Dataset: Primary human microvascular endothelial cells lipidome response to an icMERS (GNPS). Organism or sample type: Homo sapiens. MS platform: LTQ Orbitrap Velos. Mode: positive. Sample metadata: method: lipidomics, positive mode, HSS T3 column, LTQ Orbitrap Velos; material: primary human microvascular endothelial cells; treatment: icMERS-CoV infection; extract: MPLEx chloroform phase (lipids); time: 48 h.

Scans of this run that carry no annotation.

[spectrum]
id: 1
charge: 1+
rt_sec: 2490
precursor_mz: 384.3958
peak_mz           RelativeIntensity
96.859            2.14
97.100            2.94
203.954           2.25
250.826           2.56
272.295           5.40
282.311           2.89
299.163           3.72
310.309           41.31
323.329           37.99
324.361           14.82
328.358           3.26
342.372           9.94
354.373           2.89
366.371           100.00

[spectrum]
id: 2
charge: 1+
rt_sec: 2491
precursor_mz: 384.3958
peak_mz           RelativeIntensity
323.363           10.88
366.384           100.00
367.318           12.94

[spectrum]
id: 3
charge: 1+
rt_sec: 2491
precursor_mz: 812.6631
peak_mz           RelativeIntensity
184.073           6.54
207.997           7.06
319.144           6.10
326.340           98.73
375.206           100.00
431.269           89.11
487.331           27.54
627.530           2.17

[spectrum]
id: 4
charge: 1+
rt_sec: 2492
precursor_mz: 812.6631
peak_mz           RelativeIntensity
326.367           44.95
375.229           2.16
431.277           12.22
487.337           100.00
627.604           4.71

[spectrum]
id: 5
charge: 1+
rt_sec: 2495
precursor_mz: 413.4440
peak_mz           RelativeIntensity
123.070           8.45
135.022           4.57
149.096           6.96
171.157           8.46
189.144           8.77
193.208           4.86
203.155           16.55
205.211           4.69
213.189           6.75
217.129           6.34
245.219           16.63
251.192           5.44
269.308           9.28
273.212           8.37
283.322           8.92
287.164           11.46
288.068           4.85
301.279           25.61
302.244           6.01
309.351           5.65
313.309           6.25
325.364           9.57
326.385           6.58
343.416           4.86
347.787           6.29
352.405           4.58
353.433           27.09
355.366           5.42
357.344           27.30
368.334           7.20
371.390           6.76
377.313           8.36
378.394           5.94
383.423           4.66
395.429           100.00
396.466           61.37

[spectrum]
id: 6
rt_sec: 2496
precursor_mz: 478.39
peak_mz           RelativeIntensity
419.490           2.19
433.322           100.00
459.551           2.86
460.457           16.67
461.440           8.34

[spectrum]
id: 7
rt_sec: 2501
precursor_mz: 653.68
peak_mz           RelativeIntensity
227.195           6.51
255.277           9.06
283.223           9.78
284.318           2.51
326.345           52.15
327.365           100.00
328.359           53.27
340.370           4.22
597.299           3.03
607.500           2.71
635.583           7.33
636.564           4.30

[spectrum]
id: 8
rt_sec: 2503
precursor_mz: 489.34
peak_mz           RelativeIntensity
328.272           2.48
376.237           4.34
377.236           6.55
431.459           3.35
432.310           26.68
433.284           100.00
471.410           22.84

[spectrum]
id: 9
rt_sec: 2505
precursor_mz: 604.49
peak_mz           RelativeIntensity
165.186           4.63
265.291           14.14
266.313           11.64
267.189           5.61
304.088           6.43
364.259           4.73
405.496           5.76
419.427           5.55
433.485           4.31
446.408           7.75
456.830           3.82
464.877           4.75
474.450           4.76
492.451           13.33
493.334           7.37
516.671           4.18
526.759           4.82
530.473           9.69
543.855           5.88
544.654           10.03
545.578           7.28
546.562           15.82
547.625           14.48
548.332           14.32
549.374           36.28
558.674           19.61
559.505           82.74
560.433           6.45
568.576           8.84
569.414           12.62
572.577           9.75
586.530           100.00
587.503           39.94
588.484           6.21
593.002           18.68
595.935           6.36

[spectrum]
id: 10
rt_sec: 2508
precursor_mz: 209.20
peak_mz           RelativeIntensity
100.111           5.25
139.072           0.59
139.122           2.80
149.023           1.26
153.138           0.87
166.159           0.53
182.190           3.84
209.200           100.00

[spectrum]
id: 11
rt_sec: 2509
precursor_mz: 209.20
peak_mz           RelativeIntensity
149.185           80.13
151.098           3.08
153.144           4.29
167.039           50.39
173.167           2.19
191.077           100.00
191.891           3.54

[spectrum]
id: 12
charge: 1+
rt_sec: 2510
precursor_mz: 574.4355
peak_mz           RelativeIntensity
309.329           4.08
327.126           3.96
351.404           4.09
364.360           5.30
389.387           4.14
391.410           5.07
419.447           5.79
420.265           11.56
431.064           3.99
443.241           3.93
461.546           10.44
462.422           6.76
473.328           4.66
475.379           3.90
476.420           7.68
487.448           13.04
495.491           4.78
501.396           5.57
514.508           8.45
515.577           5.54
516.440           10.18
517.580           13.28
518.335           60.14
519.047           11.23
529.526           8.69
537.496           5.66
538.669           9.39
539.545           12.01
540.498           5.69
542.517           4.96
546.586           4.93
555.494           18.66
556.503           100.00
557.405           46.60
563.349           6.03
565.633           5.79

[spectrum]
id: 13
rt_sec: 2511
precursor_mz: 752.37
peak_mz           RelativeIntensity
184.022           20.02
227.160           9.44
389.185           7.50
390.315           7.04
392.329           9.81
424.197           7.91
480.509           12.19
501.402           9.96
514.317           7.84
527.515           7.08
540.507           8.61
587.570           6.33
606.585           7.75
611.473           10.61
620.448           10.23
650.964           6.23
651.564           13.32
654.567           8.07
665.486           66.99
666.667           9.59
676.518           11.77
678.390           13.90
689.547           15.17
691.934           7.48
693.499           21.74
694.569           37.33
695.692           9.88
706.485           6.27
707.453           55.86
716.532           14.66
717.591           28.10
720.454           10.67
722.358           8.21
733.727           25.46
734.539           100.00
735.485           29.47

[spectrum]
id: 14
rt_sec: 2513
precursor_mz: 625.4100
peak_mz           RelativeIntensity
171.161           2.81
201.091           4.00
251.161           8.23
286.132           2.81
287.301           2.46
339.296           15.23
341.109           6.12
387.216           2.28
411.381           6.70
477.499           2.30
503.497           5.33
513.313           3.41
515.355           22.71
517.326           31.62
533.358           36.77
551.574           2.45
567.594           2.52
568.453           4.90
569.332           30.49
607.385           100.00
608.505           3.12

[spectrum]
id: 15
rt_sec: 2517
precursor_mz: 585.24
peak_mz           RelativeIntensity
211.140           14.50
340.179           14.22
341.202           3.22
472.275           5.78
473.403           2.65
483.531           2.04
528.453           3.47
529.435           12.19
566.610           13.95
568.008           100.00
568.812           2.60

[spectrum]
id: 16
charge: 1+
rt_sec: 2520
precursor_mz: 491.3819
peak_mz           RelativeIntensity
109.132           2.43
123.146           4.01
137.167           3.20
165.044           3.62
207.180           2.46
264.263           4.18
349.348           2.52
375.396           2.31
378.393           6.40
389.464           2.37
417.164           4.57
431.431           9.70
433.421           16.38
434.384           12.63
435.290           8.36
445.384           5.33
446.408           3.68
447.345           2.13
449.502           4.00
455.425           10.00
463.513           4.71
472.736           3.92
473.469           100.00
474.470           7.04

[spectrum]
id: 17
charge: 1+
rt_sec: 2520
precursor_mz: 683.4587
peak_mz           RelativeIntensity
171.160           5.47
172.981           5.45
181.084           6.06
255.117           5.42
258.155           4.50
264.267           16.83
265.270           11.21
297.210           5.17
300.324           8.49
314.341           37.08
370.402           100.00
551.349           5.80

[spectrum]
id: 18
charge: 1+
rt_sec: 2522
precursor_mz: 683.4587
peak_mz           RelativeIntensity
253.285           2.28
264.304           4.70
265.321           4.44
283.314           2.48
291.326           3.90
309.142           8.28
370.423           52.93
477.373           2.50
502.608           3.33
535.614           2.60
553.554           2.86
567.430           3.93
591.568           2.67
607.766           2.37
609.599           2.65
623.574           6.99
625.619           7.52
627.517           3.67
638.517           4.17
647.649           6.17
648.508           4.89
651.597           2.36
664.578           5.62
665.692           43.58
666.357           100.00
667.476           4.26

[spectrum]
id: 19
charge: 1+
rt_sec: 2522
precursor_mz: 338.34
peak_mz           RelativeIntensity
95.100            3.50
128.127           2.55
135.167           2.08
137.159           4.10
149.169           3.83
151.153           2.88
170.180           4.02
177.165           2.80
198.168           5.91
212.251           7.02
226.217           7.07
240.272           9.47
254.301           8.19
296.353           2.22
303.321           48.45
321.343           100.00

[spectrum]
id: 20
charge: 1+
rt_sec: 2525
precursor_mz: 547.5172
peak_mz           RelativeIntensity
210.164           100.00
227.182           28.96
512.554           3.34
529.543           12.57
530.522           72.22
547.515           11.62

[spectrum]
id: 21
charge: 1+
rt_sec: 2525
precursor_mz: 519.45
peak_mz           RelativeIntensity
140.106           0.70
251.197           3.05
252.200           3.65
253.202           0.76
292.298           0.88
363.321           3.71
364.324           10.97
365.328           8.93
405.320           2.46
406.322           10.90
407.326           13.71
446.401           1.14
447.404           2.76
448.363           0.60
503.423           1.20
504.427           6.11
519.449           100.00

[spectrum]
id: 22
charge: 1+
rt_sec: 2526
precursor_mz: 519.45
peak_mz           RelativeIntensity
251.227           2.10
292.319           2.12
363.398           3.82
364.389           12.44
365.365           13.65
405.357           11.40
406.368           67.18
407.347           100.00
408.356           2.47
447.412           6.02
463.398           5.27
473.489           2.84
483.512           2.98
501.500           33.04
502.602           2.04
504.521           18.52

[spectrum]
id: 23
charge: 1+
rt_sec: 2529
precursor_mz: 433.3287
peak_mz           RelativeIntensity
85.117            34.52
99.104            16.03
127.113           61.47
141.139           68.16
149.032           19.95
195.215           2.88
275.075           100.00
289.110           83.30
293.148           19.04
307.191           14.87
377.194           2.40
415.375           11.71

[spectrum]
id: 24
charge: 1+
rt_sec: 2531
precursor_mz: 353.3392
peak_mz           RelativeIntensity
93.069            6.11
95.085            51.56
97.100            47.56
99.080            7.76
107.085           8.51
109.101           56.48
111.080           12.38
111.116           36.10
113.095           7.95
121.100           18.38
123.116           44.79
125.132           11.61
127.110           6.63
135.116           26.14
137.132           20.45
139.111           9.30
143.173           7.01
149.132           25.40
151.148           13.58
163.148           11.42
167.143           10.82
191.177           8.08
196.206           5.15
205.195           5.79
213.229           5.19
227.106           9.59
240.266           6.87
267.755           6.47
285.277           31.16
295.295           9.54
303.307           11.67
317.319           20.87
318.319           11.52
321.315           7.87
335.329           100.00
336.335           9.62

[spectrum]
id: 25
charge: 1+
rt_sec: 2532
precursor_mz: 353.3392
peak_mz           RelativeIntensity
121.099           3.02
127.097           2.68
151.200           7.22
153.178           3.75
163.213           4.24
185.197           4.11
195.137           2.84
199.246           3.32
227.219           2.53
233.224           3.00
255.272           4.15
265.286           2.47
269.280           2.68
283.294           10.62
285.285           81.61
291.363           2.40
293.328           7.81
295.354           15.01
297.255           4.01
307.363           4.24
317.368           34.30
321.369           26.58
325.224           2.43
335.340           100.00
336.405           28.20
337.288           2.03

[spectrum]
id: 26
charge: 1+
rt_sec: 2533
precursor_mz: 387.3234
peak_mz           RelativeIntensity
97.100            1.80
105.069           1.90
135.080           3.99
149.059           12.30
149.095           2.58
159.080           1.85
173.095           18.99
175.111           2.07
177.090           5.66
187.111           4.51
191.106           3.14
201.126           82.57
205.122           1.86
215.142           1.81
219.137           8.63
243.173           7.73
275.197           1.71
331.146           2.04
387.323           100.00

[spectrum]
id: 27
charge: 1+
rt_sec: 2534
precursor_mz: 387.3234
peak_mz           RelativeIntensity
109.106           2.48
135.134           5.64
149.073           9.59
151.173           2.67
173.057           11.46
177.139           6.33
179.175           2.54
187.158           4.65
189.068           3.32
191.153           8.31
201.094           100.00
202.184           5.52
205.165           2.64
217.153           28.71
219.151           21.69
233.290           5.02
243.255           21.21
247.196           3.37
255.249           4.68
257.305           5.63
261.216           9.32
265.085           3.16
275.276           4.29
289.301           3.18
303.313           2.88
313.225           2.69
317.336           3.23
323.400           6.93
327.241           2.35
331.305           16.32
341.351           3.55
351.341           2.50
352.398           2.92
367.736           2.46
369.289           40.01
370.389           7.97

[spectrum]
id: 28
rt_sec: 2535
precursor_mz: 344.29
peak_mz           RelativeIntensity
254.318           81.63
289.166           100.00
327.280           92.45

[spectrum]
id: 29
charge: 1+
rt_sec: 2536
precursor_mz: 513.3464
peak_mz           RelativeIntensity
401.222           18.75
457.284           100.00
513.346           22.79

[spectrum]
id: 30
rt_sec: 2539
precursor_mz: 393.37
peak_mz           RelativeIntensity
95.085            14.99
97.100            12.79
109.101           21.53
111.116           12.51
113.059           11.57
121.101           3.78
123.080           3.71
123.116           22.79
125.132           6.81
137.096           5.64
137.132           22.17
141.091           8.15
149.132           4.67
151.111           4.52
151.147           15.26
155.106           11.67
163.147           4.44
165.127           6.93
165.163           12.54
179.142           5.03
179.179           7.52
183.137           27.29
193.194           4.84
197.153           6.99
207.174           6.04
207.210           3.90
211.169           3.94
221.189           4.90
225.184           4.14
239.199           4.88
249.221           4.69
291.266           4.47
357.350           6.01
375.361           21.11
376.257           5.38
393.367           100.00

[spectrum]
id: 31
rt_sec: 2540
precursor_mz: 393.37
peak_mz           RelativeIntensity
95.086            3.18
109.095           7.58
123.099           7.41
125.160           3.96
137.167           7.01
141.143           2.74
149.065           3.86
151.126           6.43
155.149           3.78
163.116           2.35
165.130           9.32
179.223           5.41
183.140           6.80
193.241           3.67
197.254           2.45
211.246           3.99
225.136           4.68
235.236           4.05
239.193           8.44
249.293           6.77
253.227           7.42
267.202           8.56
281.217           11.08
291.264           4.14
295.278           10.80
305.329           2.65
309.261           14.50
317.378           3.71
323.384           7.76
335.371           4.57
337.243           9.81
347.425           8.87
357.321           16.27
365.342           2.11
375.358           100.00
376.260           34.28

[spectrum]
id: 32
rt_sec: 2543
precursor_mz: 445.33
peak_mz           RelativeIntensity
97.100            3.04
132.138           100.00
149.023           10.50
149.059           5.73
193.085           11.99
314.340           39.27
333.276           4.31
377.316           3.21
389.211           3.04
427.353           5.16

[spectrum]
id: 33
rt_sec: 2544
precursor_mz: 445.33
peak_mz           RelativeIntensity
99.123            11.15
123.132           3.23
132.090           100.00
139.106           81.03
141.103           43.69
149.131           10.44
167.046           5.89
179.100           4.91
189.157           12.55
193.140           7.99
207.205           5.26
221.256           3.08
235.199           3.12
259.142           3.61
263.101           3.15
277.208           6.90
287.072           40.43
289.077           38.14
291.121           6.28
305.303           19.81
307.209           67.24
314.362           89.23
315.143           4.92
319.278           4.12
333.308           25.78
347.360           3.14
361.277           6.41
377.336           11.56
389.160           36.61
400.384           3.65
403.229           6.05
410.470           3.76
426.773           4.55
427.389           89.06
428.369           6.87
429.189           20.20

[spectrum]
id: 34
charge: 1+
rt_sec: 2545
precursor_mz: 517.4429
peak_mz           RelativeIntensity
363.364           15.82
405.352           100.00
406.113           5.01
445.468           5.04
502.466           13.70

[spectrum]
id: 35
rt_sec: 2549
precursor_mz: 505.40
peak_mz           RelativeIntensity
151.187           2.26
237.281           2.11
279.297           2.13
307.347           2.00
321.355           3.53
351.432           2.12
365.428           3.31
375.266           2.33
377.410           7.36
391.433           2.11
392.325           3.30
393.358           5.76
403.462           2.33
405.489           3.87
417.388           4.46
445.518           6.46
447.382           8.69
448.289           22.89
449.270           77.15
469.544           8.21
487.449           100.00
488.428           8.21

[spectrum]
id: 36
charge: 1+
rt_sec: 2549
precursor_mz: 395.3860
peak_mz           RelativeIntensity
93.069            4.46
95.085            43.85
97.064            6.20
97.101            38.38
99.080            6.62
105.034           3.11
107.085           19.81
109.101           100.00
111.079           7.18
111.116           27.34
113.095           3.53
115.074           5.43
121.101           26.37
123.116           53.37
125.059           3.74
125.095           21.96
125.132           11.33
127.111           8.72
135.116           15.97
137.132           20.08
139.112           8.50
149.132           34.69
151.147           30.20
163.147           10.58
165.163           7.54
167.142           4.45
177.163           6.08
179.180           3.89
191.179           9.37
193.194           2.86
270.314           5.59
296.331           3.94
339.192           10.66
339.270           3.22
353.362           7.07
377.377           4.40

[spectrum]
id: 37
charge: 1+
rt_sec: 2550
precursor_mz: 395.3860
peak_mz           RelativeIntensity
95.066            6.30
97.077            9.46
109.080           9.72
111.088           10.72
121.066           3.60
123.138           11.78
125.131           9.03
127.151           3.26
135.159           2.62
137.174           5.87
149.130           14.73
151.197           10.10
153.147           4.40
167.183           6.24
177.116           6.40
191.152           21.69
193.211           4.20
205.175           5.10
209.256           2.23
219.198           3.21
233.258           7.30
235.243           2.46
251.279           2.92
267.327           2.34
269.148           2.12
284.356           2.79
309.288           2.45
321.315           4.16
337.420           8.48
339.260           12.93
353.328           3.15
354.388           7.97
359.357           46.12
377.379           100.00
378.302           13.48

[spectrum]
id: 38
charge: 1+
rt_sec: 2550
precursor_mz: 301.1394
peak_mz           RelativeIntensity
94.947            0.51
111.079           0.53
122.111           0.52
126.980           0.62
131.977           0.53
217.120           0.71
226.118           0.59
240.229           1.59
245.075           0.87
251.294           0.61
282.314           1.13
301.139           100.00

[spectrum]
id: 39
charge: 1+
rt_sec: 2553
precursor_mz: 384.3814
peak_mz           RelativeIntensity
272.293           6.46
299.164           7.08
300.289           3.84
310.309           32.45
313.178           3.51
323.329           29.64
324.361           18.02
342.371           10.04
354.371           4.77
356.383           4.08
366.371           100.00
384.382           58.54

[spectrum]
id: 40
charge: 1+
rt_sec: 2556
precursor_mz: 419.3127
peak_mz           RelativeIntensity
71.060            4.49
109.096           3.94
111.061           4.64
113.090           4.92
127.111           37.37
135.171           2.15
141.109           9.43
148.990           75.86
165.182           2.07
167.215           4.12
179.100           6.31
191.236           3.78
221.253           2.34
223.070           2.30
233.249           3.53
247.117           7.81
261.182           11.27
265.209           3.20
275.095           100.00
279.251           2.44
289.164           12.23
293.195           13.75
303.138           10.82
307.200           6.02
321.272           6.66
331.340           2.64
335.226           3.54
349.425           2.15
359.416           5.10
363.242           18.04
373.343           2.60
383.292           3.33
401.390           79.63
402.355           6.53
